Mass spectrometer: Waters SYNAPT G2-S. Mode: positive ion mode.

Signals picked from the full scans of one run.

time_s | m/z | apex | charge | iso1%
22 | 642.5124 | 4.3e3 | - | -
22 | 623.3839 | 4.2e3 | 2 | 48
22 | 482.8591 | 4.1e3 | 2 | 53
22 | 548.8988 | 4.1e3 | - | -
22 | 499.3121 | 4.1e3 | 2 | 60
22 | 564.3573 | 4.0e3 | - | -
22 | 652.4096 | 3.9e3 | - | -
22 | 675.4162 | 3.9e3 | - | -
22 | 696.4346 | 3.8e3 | - | -
22 | 505.1818 | 3.8e3 | - | -
22 | 697.4315 | 3.6e3 | - | -
22 | 529.3314 | 3.6e3 | - | -
22 | 784.5739 | 3.6e3 | - | -
22 | 570.4562 | 3.6e3 | - | -
22 | 192.9398 | 3.5e3 | - | -
22 | 540.4450 | 3.5e3 | - | -
22 | 733.5159 | 3.5e3 | 2 | 88
22 | 760.5749 | 3.4e3 | - | -
22 | 772.4659 | 3.4e3 | - | -
22 | 395.2055 | 3.4e3 | - | -
22 | 661.4093 | 3.4e3 | 2 | 74
22 | 828.6012 | 3.4e3 | - | -
22 | 452.8485 | 3.3e3 | - | -
22 | 504.8074 | 3.3e3 | 2 | 83
22 | 645.3957 | 3.2e3 | - | -
22 | 482.7946 | 3.2e3 | 2 | 89
22 | 526.8203 | 3.1e3 | - | -
22 | 598.4871 | 3.0e3 | - | -
22 | 614.4822 | 2.9e3 | - | -
22 | 804.6017 | 2.9e3 | - | -
22 | 170.9275 | 2.9e3 | - | -
22 | 520.3312 | 2.9e3 | - | -
22 | 460.8453 | 2.8e3 | - | -
22 | 568.3462 | 2.8e3 | - | -
22 | 327.2004 | 2.8e3 | - | -
22 | 740.4610 | 2.7e3 | - | -
22 | 658.5075 | 2.7e3 | - | -
22 | 477.3003 | 2.7e3 | - | -
22 | 667.4081 | 2.7e3 | - | -
22 | 816.4919 | 2.6e3 | - | -
